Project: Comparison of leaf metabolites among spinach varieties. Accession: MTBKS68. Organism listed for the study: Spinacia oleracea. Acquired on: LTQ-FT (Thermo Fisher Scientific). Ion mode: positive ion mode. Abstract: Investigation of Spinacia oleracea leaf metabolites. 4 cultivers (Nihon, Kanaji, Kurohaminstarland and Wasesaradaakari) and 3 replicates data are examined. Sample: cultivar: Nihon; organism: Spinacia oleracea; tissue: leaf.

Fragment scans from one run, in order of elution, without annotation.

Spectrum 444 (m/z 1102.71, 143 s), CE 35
• 339.34[50]
• 373.33[26]
• 391.61[29]
• 392.28[23]
• 485.23[144]
• 486.25[244]
• 504.26[30]
• 505.34[31]
• 515.35[28]
• 536.19[40]
• 607.39[86]
• 608.36[96]
• 632.39[21]
• 647.23[135]
• 648.16[284]
• 665.25[602]
• 666.26[1000]
• 731.52[25]
• 745.86[54]
• 817.40[20]
• 835.51[22]
• 860.36[26]
• 873.82[24]
• 874.77[24]
• 892.20[143]
• 893.34[82]
• 971.34[55]
• 989.29[44]
• 1043.89[52]
• 1044.52[179]
• 1074.56[42]
• 1084.55[444]

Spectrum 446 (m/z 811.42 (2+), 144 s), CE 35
• 308.22[23]
• 456.28[21]
• 666.13[134]
• 666.93[22]
• 680.10[476]
• 680.97[87]
• 722.65[134]
• 723.40[26]
• 727.72[50]
• 728.57[22]
• 736.58[1000]
• 737.41[159]
• 788.11[169]
• 788.93[48]
• 793.16[76]
• 794.04[39]
• 801.64[24]
• 994.38[31]
• 1065.43[70]
• 1066.46[47]
• 1164.49[141]
• 1165.52[119]
• 1166.65[35]
• 1221.51[64]
• 1222.53[57]

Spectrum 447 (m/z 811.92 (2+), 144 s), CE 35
• 308.25[21]
• 666.18[57]
• 666.97[141]
• 679.99[104]
• 680.74[501]
• 681.43[85]
• 722.76[58]
• 723.51[120]
• 728.44[45]
• 736.66[340]
• 737.44[1000]
• 738.47[21]
• 788.24[21]
• 788.86[170]
• 789.56[52]
• 794.11[102]
• 794.94[27]
• 994.56[24]
• 996.52[28]
• 1065.41[34]
• 1066.50[56]
• 1067.48[58]
• 1164.49[33]
• 1165.55[124]
• 1166.52[144]
• 1167.57[34]
• 1222.77[46]
• 1223.63[63]
• 1224.71[23]

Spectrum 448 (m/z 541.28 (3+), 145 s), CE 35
• 491.33[126]
• 497.94[59]
• 509.66[78]
• 525.79[68]
• 582.88[24]
• 626.19[25]
• 679.98[66]
• 736.54[1000]
• 737.45[45]

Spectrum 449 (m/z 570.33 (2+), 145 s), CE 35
• 408.21[26]
• 440.56[27]
• 449.33[21]
• 482.89[44]
• 492.16[41]
• 505.96[56]
• 539.66[70]
• 541.47[1000]
• 561.54[109]

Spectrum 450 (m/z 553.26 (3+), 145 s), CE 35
• 425.88[350]
• 451.42[245]
• 452.14[151]
• 457.03[201]
• 460.67[166]
• 468.10[93]
• 475.02[94]
• 481.27[235]
• 484.46[96]
• 490.22[91]
• 498.44[138]
• 527.88[126]
• 532.19[218]
• 533.57[207]
• 538.37[169]
• 539.22[133]
• 541.79[711]
• 547.36[290]
• 575.48[607]
• 579.31[105]
• 621.94[455]
• 631.08[97]
• 632.05[795]
• 632.96[207]
• 667.99[129]
• 669.09[141]
• 676.28[382]
• 677.00[195]
• 681.86[220]
• 682.50[152]
• 690.51[1000]
• 691.44[238]
• 701.51[300]
• 732.80[178]
• 733.69[159]
• 746.98[159]

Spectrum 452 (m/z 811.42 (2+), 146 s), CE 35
• 308.28[27]
• 456.33[23]
• 665.69[24]
• 666.31[142]
• 667.06[32]
• 680.23[600]
• 680.96[171]
• 722.83[121]
• 723.58[55]
• 728.13[61]
• 736.78[1000]
• 737.54[285]
• 788.47[189]
• 793.64[98]
• 794.38[27]
• 802.00[28]
• 994.49[28]
• 995.42[42]
• 1065.45[44]
• 1066.47[70]
• 1164.58[85]
• 1165.51[185]
• 1166.56[47]
• 1221.50[27]
• 1222.54[87]
• 1223.48[28]

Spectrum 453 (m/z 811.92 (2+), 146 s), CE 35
• 666.64[151]
• 667.38[26]
• 680.16[224]
• 680.93[423]
• 722.88[86]
• 723.56[101]
• 728.24[53]
• 728.91[34]
• 736.67[314]
• 737.43[1000]
• 788.93[220]
• 794.14[122]
• 995.54[27]
• 996.54[28]
• 1065.58[24]
• 1066.52[41]
• 1067.50[57]
• 1164.49[59]
• 1165.49[111]
• 1166.52[138]
• 1167.53[23]
• 1221.46[23]
• 1222.64[47]
• 1223.63[63]

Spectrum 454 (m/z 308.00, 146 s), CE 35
• 175.09[89]
• 180.12[39]
• 202.03[306]
• 208.16[84]
• 209.18[83]
• 216.08[21]
• 223.07[23]
• 244.08[931]
• 245.11[107]
• 266.01[543]
• 280.07[1000]

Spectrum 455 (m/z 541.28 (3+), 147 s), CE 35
• 404.74[21]
• 482.09[25]
• 491.31[148]
• 497.86[46]
• 509.68[83]
• 525.35[52]
• 680.09[40]
• 736.53[1000]
• 737.50[20]

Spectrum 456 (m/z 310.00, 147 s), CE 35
• 175.04[24]
• 177.06[44]
• 180.25[21]
• 202.07[106]
• 204.06[204]
• 208.22[38]
• 209.15[60]
• 210.21[22]
• 211.19[28]
• 225.06[29]
• 240.02[38]
• 244.10[322]
• 245.19[89]
• 246.09[609]
• 247.04[83]
• 268.01[517]
• 282.00[1000]

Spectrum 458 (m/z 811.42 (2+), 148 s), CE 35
• 308.21[26]
• 666.37[221]
• 671.76[29]
• 679.99[226]
• 680.74[515]
• 722.98[176]
• 727.72[46]
• 728.45[40]
• 736.75[1000]
• 737.57[324]
• 780.14[20]
• 788.37[183]
• 788.99[69]
• 793.12[25]
• 793.84[80]
• 794.66[24]
• 802.15[41]
• 995.50[37]
• 1065.48[43]
• 1066.57[68]
• 1067.49[27]
• 1164.62[126]
• 1165.54[185]
• 1166.53[43]
• 1221.71[46]
• 1222.63[73]
• 1223.52[32]

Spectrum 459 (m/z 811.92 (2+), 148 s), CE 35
• 308.35[47]
• 457.34[34]
• 555.27[25]
• 665.83[40]
• 666.66[100]
• 667.59[86]
• 671.83[39]
• 680.19[380]
• 680.91[661]
• 682.01[51]
• 722.58[74]
• 723.28[164]
• 728.47[89]
• 736.80[631]
• 737.52[1000]
• 738.42[39]
• 789.00[304]
• 790.09[23]
• 794.15[186]
• 802.39[62]
• 803.01[28]
• 995.66[48]
• 996.49[26]
• 1065.80[77]
• 1066.53[80]
• 1067.51[76]
• 1068.63[23]
• 1164.54[90]
• 1165.49[144]
• 1166.56[220]
• 1167.56[46]
• 1221.58[22]
• 1222.64[52]
• 1223.63[143]
• 1224.58[33]
• 1360.65[33]

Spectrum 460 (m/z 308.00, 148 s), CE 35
• 175.03[92]
• 180.18[43]
• 202.07[270]
• 208.15[55]
• 209.14[91]
• 223.05[24]
• 238.03[27]
• 244.00[921]
• 245.13[125]
• 265.94[463]
• 280.01[1000]

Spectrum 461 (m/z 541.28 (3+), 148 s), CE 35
• 491.35[122]
• 497.91[58]
• 509.63[99]
• 525.68[33]
• 582.86[21]
• 626.23[28]
• 680.01[43]
• 736.52[1000]
• 737.44[27]

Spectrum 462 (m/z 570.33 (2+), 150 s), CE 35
• 408.28[29]
• 482.97[56]
• 491.94[41]
• 505.66[40]
• 506.33[35]
• 539.58[51]
• 541.49[1000]
• 548.33[25]
• 561.27[79]
• 561.97[66]

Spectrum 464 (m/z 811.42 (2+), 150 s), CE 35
• 308.14[37]
• 538.35[23]
• 666.16[207]
• 666.83[66]
• 667.59[20]
• 680.19[648]
• 680.93[165]
• 722.85[130]
• 728.21[93]
• 736.74[1000]
• 737.43[486]
• 780.71[21]
• 788.37[164]
• 789.11[78]
• 793.57[120]
• 794.47[60]
• 802.28[35]
• 994.39[45]
• 995.34[31]
• 1065.46[76]
• 1066.44[71]
• 1164.46[62]
• 1165.55[233]
• 1166.58[93]
• 1221.55[29]
• 1222.53[118]
• 1223.60[33]
• 1359.53[24]

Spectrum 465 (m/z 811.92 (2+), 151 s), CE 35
• 666.02[81]
• 666.86[139]
• 680.12[253]
• 680.97[458]
• 723.15[147]
• 723.98[37]
• 728.15[42]
• 728.81[44]
• 736.65[300]
• 737.40[1000]
• 738.48[24]
• 788.96[242]
• 794.19[103]
• 802.35[21]
• 995.46[26]
• 996.37[29]
• 1065.55[23]
• 1066.50[49]
• 1067.45[67]
• 1164.49[56]
• 1165.56[113]
• 1166.56[143]
• 1167.54[20]
• 1221.54[22]
• 1222.50[40]
• 1223.48[71]
• 1224.68[23]

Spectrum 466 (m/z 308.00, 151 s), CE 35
• 174.96[73]
• 180.10[29]
• 201.99[293]
• 208.13[76]
• 209.09[99]
• 223.08[22]
• 238.05[25]
• 244.06[885]
• 245.13[116]
• 265.91[479]
• 280.01[1000]

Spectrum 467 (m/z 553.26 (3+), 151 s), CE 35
• 333.81[135]
• 396.02[196]
• 425.63[283]
• 451.38[193]
• 457.35[267]
• 461.06[150]
• 468.23[135]
• 481.38[120]
• 490.17[116]
• 505.42[202]
• 519.98[183]
• 527.25[163]
• 528.92[280]
• 532.83[208]
• 536.35[156]
• 537.96[404]
• 541.78[677]
• 547.52[157]
• 575.34[588]
• 621.80[121]
• 622.63[193]
• 623.42[177]
• 630.77[252]
• 631.73[269]
• 632.74[279]
• 637.16[157]
• 667.98[261]
• 672.26[128]
• 676.63[166]
• 690.59[1000]
• 691.43[154]
• 692.36[206]
• 701.48[341]
• 732.99[332]
• 747.18[244]
• 800.07[215]

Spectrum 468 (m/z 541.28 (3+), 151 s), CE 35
• 491.28[116]
• 497.68[36]
• 509.58[91]
• 525.64[49]
• 680.04[56]
• 736.51[1000]

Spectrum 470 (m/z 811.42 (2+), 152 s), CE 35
• 308.31[22]
• 439.34[23]
• 538.32[23]
• 666.26[136]
• 667.02[51]
• 671.59[23]
• 680.17[506]
• 680.96[152]
• 722.73[145]
• 723.55[45]
• 728.06[54]
• 736.74[1000]
• 737.44[274]
• 788.24[186]
• 788.95[62]
• 793.29[57]
• 793.98[73]
• 994.31[23]
• 995.34[34]
• 1065.42[53]
• 1066.49[74]
• 1164.44[84]
• 1165.47[173]
• 1166.54[56]
• 1221.57[36]
• 1222.54[64]
• 1223.51[20]

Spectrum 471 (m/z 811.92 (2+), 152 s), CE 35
• 308.21[28]
• 665.92[34]
• 666.69[122]
• 667.33[29]
• 680.29[296]
• 680.98[356]
• 682.28[22]
• 722.80[72]
• 723.51[132]
• 728.38[41]
• 729.05[34]
• 736.67[302]
• 737.45[1000]
• 788.92[244]
• 794.09[146]
• 802.66[52]
• 995.41[29]
• 996.48[35]
• 1066.53[68]
• 1067.43[56]
• 1164.59[49]
• 1165.57[97]
• 1166.46[154]
• 1167.55[28]
• 1221.41[29]
• 1222.56[51]
• 1223.59[58]

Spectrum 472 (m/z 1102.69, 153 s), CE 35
• 339.18[112]
• 340.10[29]
• 357.38[29]
• 372.14[47]
• 485.29[194]
• 486.33[169]
• 487.28[64]
• 504.17[56]
• 514.30[35]
• 515.26[33]
• 537.44[55]
• 598.26[23]
• 599.34[26]
• 607.32[97]
• 608.19[76]
• 633.20[39]
• 637.36[27]
• 638.23[22]
• 647.36[188]
• 648.29[222]
• 664.65[51]
• 665.28[601]
• 666.25[1000]
• 745.44[39]
• 746.34[38]
• 779.33[28]
• 834.40[22]
• 835.28[24]
• 874.56[44]
• 892.42[117]
• 893.43[90]
• 971.53[105]
• 989.41[38]
• 1044.44[234]
• 1074.35[82]
• 1084.63[500]

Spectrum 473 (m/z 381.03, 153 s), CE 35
• 312.01[332]
• 312.99[1000]

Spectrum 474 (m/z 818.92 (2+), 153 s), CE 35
• 308.22[39]
• 455.23[33]
• 472.19[73]
• 571.26[47]
• 642.30[44]
• 665.77[104]
• 666.53[59]
• 679.76[300]
• 680.48[242]
• 687.67[90]
• 722.57[136]
• 727.59[62]
• 736.55[651]
• 737.42[71]
• 744.26[126]
• 744.88[49]
• 778.02[525]
• 779.02[42]
• 786.67[1000]
• 795.78[27]
• 801.14[192]
• 808.43[60]
• 809.36[27]
• 994.44[85]
• 995.47[43]
• 1037.42[31]
• 1065.40[166]
• 1066.40[54]
• 1136.55[28]
• 1164.48[322]
• 1165.48[196]
• 1166.63[44]
• 1221.55[115]
• 1222.63[69]
• 1358.66[68]
• 1359.63[41]

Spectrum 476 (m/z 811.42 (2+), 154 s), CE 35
• 537.99[22]
• 665.72[35]
• 666.42[163]
• 680.19[579]
• 680.96[137]
• 722.76[173]
• 723.57[38]
• 727.67[38]
• 728.40[45]
• 736.74[1000]
• 737.44[292]
• 788.22[167]
• 788.91[89]
• 793.61[102]
• 794.45[22]
• 801.73[24]
• 994.55[30]
• 995.55[34]
• 1065.44[60]
• 1066.45[73]
• 1164.51[114]
• 1165.50[200]
• 1166.50[60]
• 1221.55[39]
• 1222.54[83]
• 1223.61[29]

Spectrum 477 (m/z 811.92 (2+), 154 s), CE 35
• 308.15[28]
• 666.01[30]
• 666.71[113]
• 667.51[33]
• 680.17[177]
• 680.96[391]
• 681.86[28]
• 722.69[28]
• 723.41[131]
• 728.25[39]
• 729.11[24]
• 737.13[1000]
• 737.99[193]
• 780.15[23]
• 788.93[150]
• 793.74[47]
• 794.61[94]
• 995.51[34]
• 996.44[24]
• 1066.55[40]
• 1067.48[38]
• 1164.57[49]
• 1165.65[103]
• 1166.59[115]
• 1167.59[41]
• 1221.59[20]
• 1222.44[25]
• 1223.49[43]
• 1224.51[25]

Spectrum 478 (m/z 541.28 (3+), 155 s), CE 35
• 481.99[27]
• 491.37[115]
• 497.95[57]
• 509.73[94]
• 525.73[50]
• 679.76[34]
• 680.45[23]
• 736.53[1000]
• 737.38[37]

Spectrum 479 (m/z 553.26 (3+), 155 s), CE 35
• 426.08[306]
• 451.36[232]
• 457.21[233]
• 460.66[197]
• 472.05[129]
• 473.75[234]
• 475.12[129]
• 481.30[325]
• 498.62[125]
• 519.84[127]
• 522.42[117]
• 528.10[162]
• 532.17[176]
• 533.26[315]
• 534.09[172]
• 537.96[152]
• 538.57[123]
• 541.55[240]
• 575.40[480]
• 583.32[113]
• 621.86[162]
• 623.53[132]
• 630.62[97]
• 631.90[521]
• 636.81[109]
• 668.09[115]
• 669.23[154]
• 676.24[262]
• 676.88[224]
• 680.28[145]
• 681.81[238]
• 690.50[1000]
• 691.34[112]
• 701.44[259]
• 733.07[397]
• 746.99[253]

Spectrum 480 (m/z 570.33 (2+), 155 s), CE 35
• 449.10[27]
• 483.04[49]
• 492.00[54]
• 505.95[59]
• 539.56[72]
• 541.52[1000]
• 542.36[93]
• 548.55[21]
• 561.51[135]

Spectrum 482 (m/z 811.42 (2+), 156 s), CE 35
• 308.31[26]
• 456.28[28]
• 666.11[166]
• 666.94[33]
• 679.76[172]
• 680.50[472]
• 722.40[48]
• 723.10[135]
• 727.90[46]
• 736.66[1000]
• 737.44[234]
• 788.19[233]
• 788.94[58]
• 793.17[54]
• 793.86[45]
• 801.98[47]
• 994.46[23]
• 995.47[32]
• 1065.47[57]
• 1066.42[75]
• 1164.51[142]
• 1165.52[168]
• 1166.59[51]
• 1221.53[46]
• 1222.55[90]
• 1223.67[21]

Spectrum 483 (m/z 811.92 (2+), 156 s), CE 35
• 308.21[28]
• 665.79[28]
• 666.71[171]
• 671.56[21]
• 680.24[298]
• 681.01[338]
• 722.93[86]
• 723.61[109]
• 728.11[40]
• 729.06[36]
• 736.68[302]
• 737.43[1000]
• 788.96[223]
• 793.76[57]
• 794.46[63]
• 802.59[37]
• 995.33[32]
• 996.50[23]
• 1065.63[31]
• 1066.51[39]
• 1067.44[56]
• 1164.47[55]
• 1165.54[126]
• 1166.57[159]
• 1167.59[33]
• 1221.45[21]
• 1222.46[33]
• 1223.46[89]
• 1360.64[26]

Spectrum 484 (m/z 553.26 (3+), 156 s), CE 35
• 425.85[217]
• 451.50[199]
• 457.13[149]
• 460.63[120]
• 466.34[105]
• 473.76[66]
• 481.08[113]
• 482.01[108]
• 490.03[68]
• 519.69[110]
• 527.60[166]
• 529.63[167]
• 532.06[96]
• 533.61[247]
• 538.38[127]
• 541.79[192]
• 542.46[114]
• 566.55[93]
• 575.35[286]
• 583.44[90]
• 621.68[110]
• 622.55[169]
• 623.35[71]
• 631.69[300]
• 632.46[177]
• 668.10[96]
• 676.42[271]
• 681.64[203]
• 682.39[68]
• 690.49[1000]
• 691.37[92]
• 701.45[139]
• 702.20[134]
• 732.98[260]
• 747.08[133]
• 821.09[120]

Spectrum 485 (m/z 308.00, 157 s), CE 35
• 175.06[90]
• 180.21[30]
• 201.99[342]
• 208.09[87]
• 209.11[94]
• 223.06[26]
• 238.10[35]
• 244.08[870]
• 245.20[117]
• 265.93[459]
• 280.00[1000]

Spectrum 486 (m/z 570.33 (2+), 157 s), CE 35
• 408.39[28]
• 448.86[23]
• 483.05[60]
• 492.03[57]
• 505.76[42]
• 506.41[28]
• 539.33[42]
• 540.01[35]
• 541.51[1000]
• 561.26[74]
• 561.88[62]

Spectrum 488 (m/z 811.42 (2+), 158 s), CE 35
• 308.27[23]
• 456.20[21]
• 666.11[162]
• 680.13[506]
• 681.02[60]
• 722.66[142]
• 723.46[28]
• 728.12[51]
• 736.58[1000]
• 737.39[139]
• 788.07[169]
• 788.92[34]
• 793.22[79]
• 794.02[38]
• 801.69[25]
• 994.41[38]
• 995.47[23]
• 1065.46[61]
• 1066.49[41]
• 1164.51[152]
• 1165.53[101]
• 1166.53[30]
• 1221.52[70]
• 1222.55[46]

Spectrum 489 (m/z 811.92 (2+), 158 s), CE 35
• 308.20[27]
• 666.18[87]
• 667.01[146]
• 680.18[272]
• 680.94[483]
• 722.73[69]
• 723.50[158]
• 727.80[21]
• 728.57[60]
• 736.70[469]
• 737.44[1000]
• 788.77[208]
• 789.53[59]
• 794.06[138]
• 802.48[31]
• 995.38[27]
• 996.45[32]
• 1065.41[29]
• 1066.41[58]
• 1067.46[61]
• 1164.46[62]
• 1165.56[146]
• 1166.57[141]
• 1167.65[34]
• 1222.50[48]
• 1223.59[73]

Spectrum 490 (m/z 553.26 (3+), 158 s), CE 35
• 319.26[299]
• 362.16[149]
• 385.36[218]
• 397.49[145]
• 401.14[244]
• 426.25[261]
• 427.04[220]
• 460.97[187]
• 466.31[145]
• 468.02[221]
• 472.64[308]
• 481.36[143]
• 493.31[195]
• 494.23[252]
• 519.89[281]
• 523.92[164]
• 528.08[183]
• 531.82[197]
• 533.61[170]
• 539.02[130]
• 541.57[854]
• 576.05[1000]
• 620.56[143]
• 631.86[438]
• 653.50[145]
• 667.98[278]
• 676.33[391]
• 676.99[310]
• 677.83[211]
• 680.98[189]
• 682.04[170]
• 690.62[465]
• 691.38[158]
• 699.17[133]
• 701.63[224]
• 702.39[153]

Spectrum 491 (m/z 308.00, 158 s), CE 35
• 106.29[31]
• 174.99[78]
• 180.16[48]
• 202.03[312]
• 208.26[78]
• 209.24[139]
• 244.04[1000]
• 245.09[114]
• 266.06[482]
• 280.00[982]
